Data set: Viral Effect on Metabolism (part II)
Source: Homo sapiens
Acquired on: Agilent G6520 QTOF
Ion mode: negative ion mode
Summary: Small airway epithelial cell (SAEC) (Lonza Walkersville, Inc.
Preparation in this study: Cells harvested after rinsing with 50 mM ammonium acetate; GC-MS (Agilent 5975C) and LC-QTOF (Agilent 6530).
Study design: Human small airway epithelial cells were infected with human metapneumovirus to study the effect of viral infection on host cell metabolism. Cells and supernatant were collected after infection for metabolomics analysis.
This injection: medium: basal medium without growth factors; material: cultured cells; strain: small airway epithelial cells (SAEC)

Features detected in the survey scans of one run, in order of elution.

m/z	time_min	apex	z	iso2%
512.831	11.11	9.7e2	-	-
608.947	11.13	2.1e3	-	-
391.105	11.13	1.7e3	-	-
405.179	11.13	1.3e3	-	-
324.951	11.13	9.7e2	-	-
285.047	11.14	3.1e3	-	-
273.043	11.14	2.5e3	-	-
246.898	11.14	2.1e3	-	-
631.076	11.14	1.7e3	-	-
518.957	11.14	1.4e3	-	-
269.035	11.14	1.3e3	-	-
245.047	11.14	1.0e3	-	-
163.049	11.16	2.6e3	-	-
345.070	11.16	2.1e3	-	-
674.917	11.16	2.0e3	-	-
358.170	11.16	1.7e3	-	-
544.986	11.16	1.6e3	-	-
189.942	11.16	1.1e3	-	-
229.087	11.16	1.0e3	-	-
373.055	11.18	3.4e3	-	-
439.029	11.18	2.7e3	-	-
419.151	11.18	2.6e3	-	-
353.177	11.18	2.6e3	-	-
249.082	11.18	2.3e3	-	-
497.069	11.18	1.8e3	-	-
455.058	11.18	1.8e3	-	-
671.069	11.18	1.7e3	-	-
431.099	11.18	1.6e3	-	-
309.022	11.18	1.4e3	-	-
521.030	11.18	1.3e3	-	-
427.162	11.18	1.2e3	-	-
371.185	11.18	1.1e3	-	-
147.103	11.18	1.1e3	-	-
473.276	11.18	1.0e3	-	-
205.053	11.19	2.7e3	-	-
349.094	11.19	2.5e3	-	-
525.111	11.19	2.1e3	-	-
459.143	11.19	1.8e3	-	-
565.105	11.19	1.5e3	-	-
414.990	11.19	1.4e3	-	-
624.923	11.19	1.1e3	-	-
372.998	11.21	1.3e3	-	-
414.984	11.21	1.3e3	-	-
156.989	11.21	1.2e3	-	-
737.042	11.21	1.1e3	-	-
325.038	11.21	1.1e3	-	-
165.063	11.21	1.1e3	-	-
225.082	11.21	9.8e2	-	-
516.947	11.23	1.3e3	-	-
521.034	11.23	1.3e3	-	-
628.767	11.23	9.6e2	-	-
146.046	11.24	2.5e3	-	-
304.931	11.24	1.2e3	-	-
255.106	11.24	1.2e3	-	-
261.059	11.24	1.0e3	-	-
511.320	11.24	1.0e3	-	-
220.067	11.24	9.7e2	-	-
229.083	11.26	1.3e3	-	-
584.940	11.26	1.3e3	-	-
334.134	11.26	1.1e3	-	-
349.025	11.26	1.0e3	-	-
227.200	11.28	2.2e3	-	-
156.987	11.29	1.4e3	-	-
337.031	11.29	9.9e2	-	-
480.968	11.29	9.9e2	-	-
375.001	11.29	9.8e2	-	-
273.041	11.33	1.8e3	-	-
474.945	11.33	1.4e3	-	-
275.051	11.33	9.9e2	-	-
249.079	11.34	1.8e3	-	-
217.084	11.36	1.3e3	-	-
242.949	11.36	1.3e3	-	-
392.869	11.36	1.3e3	-	-
329.985	11.36	1.1e3	-	-
476.179	11.36	1.0e3	-	-
414.250	11.41	1.0e3	-	-
177.984	11.43	1.6e3	-	-
174.059	11.43	1.4e3	-	-
220.945	11.43	1.3e3	-	-
178.982	11.43	1.1e3	-	-
230.986	11.44	2.1e3	-	-
134.973	11.44	1.8e3	-	-
209.068	11.44	1.4e3	-	-
494.976	11.44	1.1e3	-	-
466.954	11.44	1.0e3	-	-
380.980	11.46	1.0e3	-	-
329.983	11.48	1.2e3	-	-
195.083	11.48	1.0e3	-	-
304.168	11.48	9.8e2	-	-
201.026	11.49	1.3e3	-	-
461.282	11.51	1.2e3	-	-
414.990	11.51	9.7e2	-	-
273.043	11.53	1.4e3	-	-
497.067	11.53	1.1e3	-	-
522.808	11.53	9.8e2	-	-
373.054	11.56	2.1e3	-	-
98.952	11.58	1.7e3	-	-
253.074	11.58	1.4e3	-	-
276.943	11.58	1.3e3	-	-
444.969	11.58	1.2e3	-	-
358.168	11.59	1.1e3	-	-
165.061	11.59	1.1e3	-	-
344.961	11.63	2.2e3	-	-
416.846	11.63	1.5e3	-	-
511.316	11.64	1.2e3	-	-
463.282	11.64	1.1e3	-	-
454.999	11.64	9.7e2	-	-
163.049	11.66	1.9e3	-	-
380.976	11.66	1.0e3	-	-
353.181	11.68	1.3e3	-	-
449.283	11.68	1.1e3	-	-
349.091	11.69	1.4e3	-	-
371.184	11.69	9.8e2	-	-
177.039	11.71	3.7e3	-	-
310.877	11.71	3.4e3	-	-
254.959	11.71	1.7e3	-	-
273.038	11.71	1.4e3	-	-
478.976	11.71	1.3e3	-	-
211.066	11.71	1.1e3	-	-
597.403	11.71	1.0e3	-	-
389.026	11.71	9.8e2	-	-
345.008	11.73	2.4e3	-	-
349.037	11.73	1.3e3	-	-
165.016	11.73	1.0e3	-	-
275.052	11.73	1.0e3	-	-
269.037	11.73	1.0e3	-	-
291.055	11.74	3.1e3	-	-
263.008	11.74	2.0e3	-	-
609.355	11.74	1.3e3	-	-
366.843	11.74	1.2e3	-	-
426.956	11.74	1.2e3	-	-
473.275	11.74	1.1e3	-	-
431.036	11.74	1.0e3	-	-
220.063	11.74	1.0e3	-	-
394.975	11.74	9.8e2	-	-
373.000	11.76	2.0e3	-	-
431.094	11.76	1.1e3	-	-
304.167	11.76	1.0e3	-	-
529.287	11.78	1.0e3	-	-
412.993	11.79	1.6e3	-	-
663.360	11.79	1.4e3	-	-
478.964	11.79	1.4e3	-	-
591.333	11.79	1.2e3	-	-
391.106	11.79	1.1e3	-	-
301.026	11.79	9.9e2	-	-
267.036	11.81	1.5e3	-	-
129.091	11.81	1.0e3	-	-
599.381	11.81	9.8e2	-	-
394.973	11.83	1.1e3	-	-
432.814	11.83	1.1e3	-	-
472.255	11.83	1.1e3	-	-
344.960	11.84	3.0e3	-	-
307.028	11.84	1.8e3	-	-
201.059	11.84	1.5e3	-	-
291.098	11.84	1.4e3	-	-
326.906	11.84	1.3e3	-	-
580.380	11.84	1.1e3	-	-
279.041	11.84	1.1e3	-	-
243.075	11.86	3.0e3	-	-
368.916	11.86	1.5e3	-	-
201.062	11.86	1.4e3	-	-
275.103	11.86	1.1e3	-	-
302.946	11.88	1.9e3	-	-
449.282	11.88	1.2e3	-	-
597.405	11.88	1.2e3	-	-
239.087	11.88	1.0e3	-	-
276.941	11.88	9.9e2	-	-
494.962	11.88	9.9e2	-	-
347.211	11.88	9.9e2	-	-
283.064	11.88	9.7e2	-	-
513.290	11.89	1.1e3	-	-
1062.019	11.89	9.6e2	-	-
301.023	11.93	1.2e3	-	-
380.977	11.93	1.1e3	-	-
387.025	11.93	1.0e3	-	-
320.996	11.94	1.3e3	-	-
414.252	11.94	9.8e2	-	-
217.003	11.96	1.3e3	-	-
449.288	11.96	1.3e3	-	-
430.970	11.96	1.1e3	-	-
249.036	11.98	2.5e3	-	-
270.938	11.98	2.2e3	-	-
289.075	11.98	1.7e3	-	-
278.925	11.98	1.6e3	-	-
192.069	11.98	1.4e3	-	-
281.246	11.98	1.0e3	-	-
286.913	12.01	2.1e3	-	-
330.980	12.01	1.3e3	-	-
275.219	12.01	1.3e3	-	-
196.988	12.01	1.1e3	-	-
220.942	12.03	2.6e3	-	-
513.295	12.04	1.4e3	-	-
173.105	12.06	1.5e3	-	-
448.788	12.06	9.8e2	-	-
280.977	12.08	1.9e3	-	-
461.282	12.08	1.8e3	-	-
473.283	12.08	1.4e3	-	-
302.888	12.09	1.5e3	-	-
177.984	12.09	1.2e3	-	-
384.887	12.09	9.7e2	-	-
